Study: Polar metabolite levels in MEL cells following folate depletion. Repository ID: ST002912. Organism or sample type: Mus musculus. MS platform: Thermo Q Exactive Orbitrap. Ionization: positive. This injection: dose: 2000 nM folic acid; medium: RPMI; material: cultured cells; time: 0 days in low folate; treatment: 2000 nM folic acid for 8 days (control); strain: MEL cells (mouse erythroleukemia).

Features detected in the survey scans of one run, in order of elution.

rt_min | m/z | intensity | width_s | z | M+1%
3.29 | 148.043 | 4.1e5 | 19 | - | -
3.29 | 259.128 | 2.7e5 | 16 | - | -
3.29 | 157.028 | 1.9e5 | 12 | - | -
3.29 | 253.128 | 1.4e5 | 23 | - | -
3.29 | 250.093 | 1.1e5 | 16 | - | -
3.29 | 161.050 | 1.1e5 | 16 | - | -
3.29 | 263.139 | 6.4e4 | 25 | - | -
3.34 | 73.076 | 1.3e5 | 9 | - | -
3.34 | 203.139 | 1.2e5 | 34 | - | -
3.34 | 137.082 | 8.9e4 | 6 | - | -
3.34 | 119.081 | 7.3e4 | 9 | - | -
3.36 | 198.055 | 1.6e5 | 12 | - | -
3.36 | 179.061 | 8.6e4 | 10 | - | -
3.36 | 182.077 | 8.6e4 | 10 | - | -
3.36 | 196.154 | 6.8e4 | 18 | - | -
3.39 | 180.044 | 1.3e5 | 21 | - | -
3.39 | 238.180 | 6.8e4 | 19 | - | -
3.41 | 257.154 | 6.7e4 | 5 | - | -
3.44 | 147.076 | 8.4e5 | 23 | - | -
3.44 | 169.058 | 8.2e4 | 21 | - | -
3.44 | 163.133 | 6.9e4 | 16 | - | -
3.44 | 284.233 | 1.2e5 | 25 | 1 | 7
3.46 | 228.232 | 2.7e5 | 47 | - | -
3.46 | 796.617 | 5.7e4 | 12 | - | -
3.49 | 142.620 | 1.2e5 | 32 | - | -
3.51 | 185.092 | 6.2e5 | 18 | 1 | 9
3.51 | 210.079 | 1.2e5 | 18 | - | -
3.51 | 167.081 | 9.1e4 | 35 | - | -
3.51 | 255.137 | 8.9e4 | 16 | - | -
3.51 | 151.012 | 8.3e4 | 79 | - | -
3.51 | 716.557 | 6.3e4 | 6 | - | -
3.54 | 136.022 | 7.0e4 | 64 | - | -
3.54 | 130.050 | 6.7e4 | 23 | - | -
3.54 | 211.169 | 6.6e4 | 25 | - | -
3.54 | 614.483 | 6.0e4 | 22 | - | -
3.56 | 212.149 | 7.5e4 | 18 | - | -
3.56 | 355.116 | 7.3e4 | 99 | - | -
3.56 | 112.087 | 7.3e4 | 7 | - | -
3.56 | 180.102 | 7.1e4 | 34 | - | -
3.56 | 369.351 | 7.1e4 | 15 | - | -
3.56 | 143.039 | 5.7e4 | 13 | - | -
3.58 | 100.039 | 4.2e5 | 13 | - | -
3.58 | 377.145 | 3.3e5 | 22 | - | -
3.58 | 283.103 | 3.1e5 | 17 | 1 | 12
3.58 | 145.097 | 1.5e5 | 16 | - | -
3.58 | 173.038 | 1.4e5 | 23 | - | -
3.58 | 146.027 | 1.2e5 | 23 | - | -
3.58 | 328.161 | 1.0e5 | 10 | - | -
3.58 | 148.025 | 8.7e4 | 67 | - | -
3.58 | 368.425 | 7.1e4 | 44 | - | -
3.58 | 394.134 | 6.6e4 | 23 | - | -
3.58 | 87.399 | 6.0e4 | 23 | - | -
3.58 | 158.137 | 5.8e4 | 31 | - | -
3.58 | 302.305 | 5.8e4 | 10 | - | -
3.61 | 127.087 | 1.5e5 | 25 | - | -
3.61 | 248.237 | 8.0e4 | 35 | - | -
3.61 | 131.162 | 6.7e4 | 40 | - | -
3.61 | 142.086 | 6.3e4 | 40 | - | -
3.61 | 205.086 | 6.1e4 | 9 | - | -
3.63 | 139.050 | 7.4e5 | 22 | - | -
3.63 | 137.046 | 5.9e5 | 18 | - | -
3.63 | 229.154 | 4.1e5 | 38 | - | -
3.63 | 317.113 | 1.1e5 | 9 | - | -
3.63 | 245.222 | 1.1e5 | 300 | - | -
3.63 | 769.591 | 9.7e4 | 35 | - | -
3.63 | 156.138 | 8.3e4 | 98 | - | -
3.63 | 98.096 | 8.0e4 | 83 | - | -
3.63 | 100.112 | 6.9e4 | 54 | - | -
3.63 | 124.076 | 6.8e4 | 13 | - | -
3.63 | 125.107 | 6.8e4 | 105 | - | -
3.63 | 257.153 | 6.6e4 | 15 | - | -
3.63 | 807.571 | 6.5e4 | 9 | - | -
3.63 | 389.239 | 6.4e4 | 35 | - | -
3.63 | 117.066 | 6.4e4 | 15 | - | -
3.63 | 472.436 | 6.2e4 | 18 | - | -
3.63 | 123.040 | 6.1e4 | 22 | - | -
3.63 | 378.149 | 5.9e4 | 19 | - | -
3.63 | 246.170 | 5.8e4 | 6 | - | -
3.66 | 113.071 | 6.9e5 | 15 | - | -
3.66 | 121.040 | 5.1e5 | 20 | - | -
3.66 | 170.074 | 1.5e5 | 9 | - | -
3.66 | 233.149 | 8.7e4 | 48 | - | -
3.66 | 550.629 | 7.4e4 | 35 | - | -
3.68 | 119.126 | 1.3e5 | 18 | - | -
3.68 | 272.078 | 7.8e4 | 19 | - | -
3.68 | 196.077 | 6.6e4 | 7 | - | -
3.71 | 171.078 | 7.9e4 | 10 | - | -
3.73 | 96.081 | 1.7e5 | 233 | - | -
3.73 | 151.116 | 1.0e5 | 20 | - | -
3.73 | 173.128 | 7.1e4 | 44 | - | -
3.73 | 70.065 | 6.7e4 | 79 | - | -
3.73 | 134.060 | 6.7e4 | 10 | - | -
3.73 | 716.557 | 6.2e4 | 9 | - | -
3.73 | 143.040 | 6.0e4 | 26 | - | -
3.73 | 300.155 | 5.7e4 | 18 | - | -
3.75 | 271.074 | 6.5e5 | 22 | - | -
3.75 | 708.511 | 3.3e5 | 246 | - | -
3.75 | 124.039 | 2.1e5 | 23 | - | -
3.75 | 312.130 | 1.4e5 | 15 | - | -
3.75 | 130.059 | 1.3e5 | 23 | - | -
3.75 | 155.081 | 1.2e5 | 25 | - | -
3.75 | 159.168 | 7.4e4 | 79 | - | -
3.75 | 186.196 | 7.2e4 | 86 | - | -
3.75 | 155.118 | 6.4e4 | 40 | - | -
3.78 | 209.102 | 1.9e5 | 37 | - | -
3.78 | 304.259 | 1.2e5 | 41 | - | -
3.78 | 116.070 | 1.1e5 | 35 | - | -
3.78 | 184.133 | 7.0e4 | 57 | - | -
3.78 | 796.618 | 5.9e4 | 9 | - | -
3.78 | 86.060 | 5.7e4 | 25 | - | -
3.80 | 150.055 | 3.5e5 | 15 | - | -
3.80 | 254.159 | 1.2e5 | 39 | - | -
3.83 | 128.953 | 4.8e5 | 148 | - | -
3.83 | 155.107 | 8.5e4 | 73 | - | -
3.83 | 163.133 | 7.9e4 | 63 | - | -
3.83 | 146.081 | 7.8e4 | 23 | - | -
3.83 | 246.170 | 5.7e4 | 10 | - | -
3.85 | 269.160 | 6.9e4 | 32 | - | -
3.88 | 238.093 | 2.9e5 | 19 | - | -
3.88 | 164.092 | 1.7e5 | 15 | - | -
3.90 | 357.213 | 6.6e4 | 32 | - | -
3.90 | 832.584 | 6.3e4 | 10 | - | -
3.93 | 140.082 | 3.0e5 | 7 | - | -
3.93 | 137.082 | 2.6e5 | 7 | - | -
3.93 | 122.071 | 2.2e5 | 7 | - | -
3.93 | 170.092 | 1.3e5 | 13 | - | -
3.93 | 149.082 | 1.2e5 | 6 | - | -
3.93 | 245.113 | 1.1e5 | 21 | - | -
3.93 | 181.108 | 8.8e4 | 13 | - | -
3.93 | 152.082 | 8.8e4 | 6 | - | -
3.93 | 262.201 | 7.6e4 | 23 | - | -
3.93 | 138.066 | 7.6e4 | 13 | - | -
3.93 | 189.113 | 6.4e4 | 6 | - | -
3.93 | 141.066 | 6.4e4 | 25 | - | -
3.93 | 217.119 | 6.1e4 | 6 | - | -
3.93 | 209.154 | 5.9e4 | 29 | - | -
3.95 | 112.087 | 2.9e5 | 7 | - | -
3.95 | 125.082 | 2.8e5 | 9 | - | -
3.95 | 73.076 | 2.8e5 | 6 | - | -
3.95 | 101.071 | 1.3e5 | 9 | - | -
3.95 | 126.066 | 7.2e4 | 6 | - | -
3.95 | 190.126 | 6.0e4 | 47 | - | -
3.97 | 85.076 | 4.2e5 | 6 | - | -
3.97 | 157.170 | 2.1e5 | 75 | - | -
3.97 | 156.102 | 6.4e4 | 48 | - | -
4.05 | 319.197 | 2.2e5 | 41 | - | -
4.05 | 172.097 | 1.2e5 | 41 | - | -
4.05 | 272.124 | 9.4e4 | 19 | - | -
4.05 | 119.085 | 7.2e4 | 35 | - | -
4.05 | 172.043 | 6.2e4 | 31 | - | -
4.07 | 229.097 | 2.2e5 | 26 | - | -
4.07 | 180.102 | 8.0e4 | 68 | - | -
4.07 | 156.077 | 6.6e4 | 7 | - | -
4.07 | 131.162 | 6.6e4 | 37 | - | -
4.07 | 149.082 | 6.2e4 | 7 | - | -
4.07 | 152.082 | 5.9e4 | 9 | - | -
4.08 | 274.139 | 1.5e5 | 32 | - | -
4.10 | 251.077 | 2.1e5 | 15 | - | -
4.10 | 227.102 | 6.9e4 | 45 | - | -
4.10 | 199.049 | 6.6e4 | 34 | - | -
4.10 | 126.066 | 6.0e4 | 6 | - | -
4.12 | 74.060 | 7.1e4 | 37 | - | -
4.15 | 154.097 | 1.1e5 | 7 | - | -
4.15 | 296.135 | 8.8e4 | 15 | - | -
4.17 | 249.061 | 1.4e5 | 16 | - | -
4.19 | 144.982 | 8.0e5 | 169 | 1 | 5
4.19 | 236.164 | 6.4e4 | 16 | - | -
4.22 | 203.103 | 4.3e5 | 38 | - | -
4.22 | 112.050 | 1.9e5 | 22 | - | -
4.22 | 219.134 | 1.2e5 | 38 | - | -
4.22 | 349.208 | 7.4e4 | 39 | - | -
4.22 | 157.097 | 7.3e4 | 28 | - | -
4.22 | 294.120 | 6.6e4 | 15 | - | -
4.22 | 425.931 | 6.6e4 | 4 | - | -
4.24 | 180.087 | 1.6e5 | 42 | - | -
4.27 | 248.160 | 4.3e5 | 39 | - | -
4.27 | 288.082 | 3.6e5 | 18 | 1 | 10
4.27 | 258.108 | 3.6e5 | 19 | - | -
4.27 | 152.057 | 2.6e5 | 31 | - | -
4.27 | 189.123 | 1.9e5 | 54 | - | -
4.27 | 242.222 | 1.0e5 | 77 | - | -
4.27 | 241.059 | 7.1e4 | 61 | - | -
4.27 | 328.248 | 5.8e4 | 12 | - | -
4.29 | 128.071 | 8.0e4 | 54 | - | -
4.29 | 206.066 | 7.5e4 | 47 | - | -
4.29 | 140.057 | 6.7e4 | 10 | - | -
4.29 | 367.161 | 6.7e4 | 20 | - | -
4.34 | 180.065 | 2.9e5 | 26 | - | -
4.34 | 154.098 | 1.4e5 | 6 | - | -
4.34 | 173.128 | 7.7e4 | 42 | - | -
4.34 | 550.629 | 6.8e4 | 19 | - | -
4.34 | 126.066 | 6.0e4 | 6 | - | -
4.36 | 175.108 | 1.9e5 | 16 | - | -
4.36 | 137.065 | 1.7e5 | 23 | - | -
4.36 | 260.186 | 6.4e4 | 4 | - | -
4.36 | 137.059 | 6.1e4 | 10 | - | -
4.36 | 246.170 | 6.0e4 | 31 | - | -
4.39 | 148.982 | 6.6e4 | 16 | - | -
4.44 | 191.048 | 4.3e5 | 31 | - | -
4.44 | 130.050 | 2.0e5 | 19 | - | -
4.44 | 112.039 | 6.4e4 | 16 | - | -
4.44 | 246.114 | 5.9e4 | 19 | - | -
4.46 | 138.034 | 6.7e5 | 26 | - | -
4.46 | 242.100 | 5.8e5 | 44 | - | -
4.46 | 276.195 | 5.3e5 | 307 | - | -
4.46 | 140.082 | 4.6e5 | 6 | - | -
4.46 | 112.087 | 4.4e5 | 6 | - | -
4.46 | 234.077 | 4.1e5 | 212 | - | -
4.46 | 143.081 | 3.4e5 | 19 | - | -
4.46 | 88.022 | 2.9e5 | 22 | - | -
4.46 | 122.071 | 2.8e5 | 6 | - | -
4.46 | 125.071 | 2.8e5 | 223 | - | -
4.46 | 166.097 | 2.3e5 | 9 | - | -
4.46 | 202.107 | 2.0e5 | 45 | - | -
4.46 | 207.124 | 1.6e5 | 124 | - | -
4.46 | 116.053 | 1.6e5 | 263 | - | -
4.46 | 165.113 | 1.2e5 | 73 | - | -
4.46 | 138.066 | 1.0e5 | 6 | - | -
4.46 | 223.108 | 1.0e5 | 15 | - | -
4.46 | 326.145 | 9.8e4 | 24 | - | -
4.46 | 178.053 | 9.6e4 | 38 | - | -
4.46 | 286.140 | 9.5e4 | 7 | - | -
4.46 | 260.160 | 9.4e4 | 29 | - | -
4.46 | 188.092 | 9.3e4 | 48 | - | -
4.46 | 228.123 | 8.8e4 | 71 | - | -
4.46 | 361.208 | 8.5e4 | 51 | - | -
4.46 | 184.097 | 8.2e4 | 26 | - | -
4.46 | 148.043 | 8.1e4 | 23 | - | -
4.46 | 211.169 | 8.0e4 | 96 | - | -
4.46 | 129.102 | 7.9e4 | 61 | - | -
4.46 | 238.180 | 7.8e4 | 83 | - | -
4.46 | 258.134 | 7.2e4 | 4 | - | -
4.46 | 291.172 | 7.1e4 | 32 | - | -
4.46 | 280.162 | 6.4e4 | 7 | - | -
4.46 | 158.137 | 6.4e4 | 31 | - | -
4.46 | 253.979 | 6.4e4 | 6 | - | -
4.46 | 205.086 | 5.9e4 | 12 | - | -
4.49 | 229.199 | 1.9e5 | 278 | - | -
4.51 | 73.076 | 3.5e5 | 9 | - | -
4.51 | 146.118 | 1.8e5 | 29 | - | -
4.51 | 222.122 | 1.2e5 | 45 | - | -
4.51 | 265.175 | 1.2e5 | 33 | - | -
4.51 | 227.085 | 1.1e5 | 35 | - | -
4.51 | 809.586 | 7.7e4 | 17 | - | -
4.51 | 90.055 | 7.6e4 | 44 | - | -
4.51 | 176.037 | 7.2e4 | 23 | - | -
4.51 | 227.183 | 6.2e4 | 6 | - | -
4.51 | 170.117 | 6.1e4 | 15 | - | -
4.53 | 178.072 | 1.6e5 | 22 | - | -
4.53 | 217.082 | 6.6e4 | 9 | - | -
4.56 | 298.114 | 4.0e5 | 35 | - | -
4.56 | 196.083 | 4.0e5 | 20 | - | -
4.56 | 316.150 | 9.0e4 | 48 | - | -
4.56 | 267.077 | 8.8e4 | 36 | - | -
4.56 | 810.597 | 6.2e4 | 6 | - | -
4.56 | 290.153 | 4.4e5 | 37 | 1 | 18
4.58 | 137.046 | 8.8e4 | 13 | - | -
4.58 | 178.972 | 7.0e4 | 7 | - | -
4.58 | 200.128 | 6.9e4 | 54 | - | -
4.61 | 421.335 | 5.9e4 | 117 | - | -
4.63 | 210.133 | 8.3e5 | 22 | - | -
4.63 | 166.072 | 6.7e5 | 25 | - | -
4.63 | 234.982 | 2.8e5 | 26 | - | -
4.63 | 328.172 | 1.1e5 | 17 | - | -
4.63 | 282.150 | 5.7e4 | 14 | - | -
4.66 | 143.154 | 3.5e5 | 302 | - | -
4.66 | 114.066 | 3.0e5 | 17 | - | -
4.66 | 139.067 | 2.7e5 | 16 | - | -
4.66 | 162.998 | 2.7e5 | 25 | - | -
4.66 | 361.173 | 1.5e5 | 19 | - | -
4.66 | 203.183 | 7.8e4 | 64 | - | -
4.66 | 814.687 | 7.6e4 | 26 | - | -
4.66 | 533.386 | 6.3e4 | 22 | - | -
4.66 | 343.295 | 6.3e4 | 12 | - | -
4.66 | 454.419 | 7.3e4 | 12 | 1 | 16
4.68 | 116.079 | 1.3e5 | 14 | - | -
4.68 | 352.321 | 1.1e5 | 162 | - | -
4.68 | 220.107 | 8.2e4 | 7 | - | -
4.68 | 236.164 | 8.1e4 | 29 | - | -
4.68 | 311.185 | 8.1e4 | 7 | - | -
4.68 | 112.076 | 6.1e4 | 17 | - | -
4.70 | 334.113 | 3.3e5 | 22 | 1 | 16
4.70 | 118.082 | 2.7e5 | 17 | - | -
4.70 | 240.071 | 1.7e5 | 32 | - | -
4.70 | 369.149 | 1.4e5 | 40 | - | -
4.70 | 336.195 | 1.0e5 | 16 | - | -
4.70 | 117.091 | 9.6e4 | 6 | - | -
4.70 | 202.035 | 9.4e4 | 71 | - | -
4.70 | 211.137 | 8.5e4 | 16 | - | -
4.70 | 116.071 | 8.4e4 | 45 | - | -
4.70 | 720.586 | 8.1e4 | 12 | - | -
4.70 | 282.982 | 7.4e4 | 25 | - | -
4.73 | 267.008 | 2.9e5 | 30 | 1 | 12
4.73 | 680.479 | 1.2e5 | 194 | - | -
4.73 | 112.095 | 1.1e5 | 225 | - | -
4.73 | 297.058 | 2.0e5 | 227 | - | -
4.75 | 308.043 | 9.6e4 | 21 | - | -
4.75 | 356.279 | 9.2e4 | 46 | - | -
4.75 | 355.216 | 7.1e4 | 16 | - | -
4.75 | 306.300 | 6.7e4 | 7 | - | -
4.75 | 179.128 | 6.0e4 | 7 | - | -
4.75 | 763.593 | 5.7e4 | 9 | - | -
4.78 | 227.139 | 5.1e5 | 91 | - | -
4.78 | 85.076 | 4.2e5 | 6 | - | -
4.78 | 289.055 | 2.9e5 | 22 | 1 | 13
4.78 | 570.457 | 7.9e4 | 98 | - | -
4.78 | 211.200 | 7.5e4 | 51 | - | -
4.78 | 91.743 | 7.1e4 | 17 | - | -
4.78 | 100.076 | 6.4e4 | 9 | - | -
4.78 | 250.956 | 6.1e4 | 14 | - | -
4.78 | 290.196 | 5.7e4 | 6 | - | -
4.80 | 357.249 | 3.1e5 | 20 | - | -
4.80 | 193.083 | 1.7e5 | 17 | - | -
4.80 | 245.026 | 1.2e5 | 32 | - | -
4.80 | 247.166 | 9.0e4 | 83 | - | -
4.80 | 184.133 | 7.8e4 | 88 | - | -
4.80 | 461.273 | 5.9e4 | 48 | - | -
4.82 | 229.154 | 2.1e5 | 28 | - | -
4.82 | 709.515 | 1.8e5 | 280 | - | -
4.82 | 246.098 | 1.7e5 | 42 | - | -
4.82 | 432.387 | 1.6e5 | 68 | - | -
4.82 | 140.082 | 1.5e5 | 12 | - | -
4.82 | 112.087 | 1.3e5 | 6 | - | -
4.82 | 247.091 | 1.2e5 | 41 | - | -
4.82 | 204.087 | 1.0e5 | 156 | - | -
4.82 | 336.326 | 1.0e5 | 198 | - | -
4.82 | 137.082 | 8.4e4 | 6 | - | -
4.82 | 775.639 | 7.8e4 | 6 | - | -
4.82 | 131.162 | 7.8e4 | 7 | - | -
4.82 | 774.598 | 6.8e4 | 7 | - | -
4.85 | 121.084 | 4.2e5 | 19 | - | -
4.85 | 149.060 | 1.4e5 | 16 | - | -
4.85 | 364.136 | 1.2e5 | 178 | - | -
4.85 | 148.025 | 1.1e5 | 81 | - | -
4.85 | 155.107 | 9.4e4 | 68 | - | -
4.85 | 416.050 | 9.3e4 | 92 | - | -
4.85 | 344.227 | 8.5e4 | 6 | - | -
4.85 | 155.118 | 8.2e4 | 9 | - | -
4.85 | 199.116 | 8.1e4 | 6 | - | -
4.85 | 199.049 | 8.0e4 | 23 | - | -
4.85 | 160.152 | 7.8e4 | 99 | - | -
4.85 | 167.084 | 7.4e4 | 7 | - | -
4.85 | 288.217 | 6.4e4 | 4 | - | -
4.85 | 190.126 | 6.2e4 | 10 | - | -
4.85 | 256.227 | 6.0e4 | 12 | - | -
4.85 | 308.185 | 6.0e4 | 32 | - | -
4.85 | 264.159 | 5.7e4 | 7 | - | -
4.87 | 126.101 | 8.5e5 | 17 | - | -
4.87 | 176.105 | 2.6e5 | 13 | - | -
4.87 | 140.079 | 2.3e5 | 17 | - | -
4.87 | 169.084 | 1.7e5 | 17 | - | -
4.87 | 648.461 | 8.2e4 | 67 | - | -
4.90 | 111.081 | 3.3e5 | 19 | - | -
4.90 | 158.090 | 2.2e5 | 16 | - | -
4.90 | 171.103 | 2.1e5 | 17 | - | -
4.90 | 346.160 | 1.3e5 | 39 | - | -
4.90 | 308.117 | 9.7e4 | 14 | - | -
4.90 | 103.054 | 9.2e4 | 17 | - | -
4.90 | 198.095 | 8.8e4 | 17 | - | -
4.90 | 420.201 | 8.7e4 | 12 | - | -
4.90 | 236.164 | 8.6e4 | 6 | - | -
4.90 | 780.550 | 7.9e4 | 20 | - | -
4.90 | 250.051 | 7.7e4 | 19 | - | -
4.90 | 705.525 | 7.2e4 | 6 | - | -
4.90 | 378.357 | 6.9e4 | 7 | - | -
4.90 | 268.103 | 6.4e4 | 4 | - | -
4.90 | 228.142 | 6.4e4 | 6 | - | -
4.90 | 154.086 | 6.1e4 | 6 | - | -
4.90 | 308.091 | 5.9e4 | 12 | - | -
4.92 | 128.101 | 6.4e5 | 17 | - | -
4.92 | 143.081 | 2.6e5 | 17 | - | -
4.92 | 220.077 | 2.5e5 | 20 | - | -
4.92 | 277.199 | 1.3e5 | 104 | - | -
4.92 | 91.743 | 7.2e4 | 16 | - | -
4.92 | 103.955 | 6.7e4 | 7 | - | -
4.92 | 274.201 | 6.5e4 | 7 | - | -
4.94 | 335.192 | 1.5e5 | 22 | - | -
4.94 | 391.219 | 1.3e5 | 26 | - | -
4.94 | 302.232 | 8.6e4 | 42 | - | -
4.94 | 114.073 | 7.8e4 | 16 | - | -
4.94 | 255.087 | 7.5e4 | 9 | - | -
4.94 | 232.154 | 6.8e4 | 6 | - | -
4.94 | 189.087 | 6.5e4 | 9 | - | -
4.94 | 383.217 | 6.4e4 | 6 | - | -
4.97 | 254.125 | 7.4e5 | 19 | 1 | 12
4.97 | 647.458 | 1.5e5 | 215 | - | -
4.97 | 210.050 | 1.3e5 | 22 | - | -
4.97 | 193.002 | 8.5e4 | 42 | - | -
4.97 | 241.059 | 7.7e4 | 20 | - | -
4.97 | 614.483 | 7.4e4 | 15 | - | -
4.97 | 281.174 | 7.2e4 | 14 | - | -
4.97 | 400.243 | 6.5e4 | 7 | - | -
4.97 | 472.112 | 5.9e4 | 7 | - | -
4.99 | 270.119 | 3.6e5 | 19 | 1 | 13
4.99 | 143.040 | 6.8e4 | 12 | - | -
4.99 | 151.012 | 6.7e4 | 23 | - | -
4.99 | 260.185 | 6.0e4 | 20 | - | -
4.99 | 775.639 | 5.7e4 | 6 | - | -
4.99 | 411.045 | 5.7e4 | 7 | - | -
5.02 | 252.109 | 6.9e4 | 15 | - | -
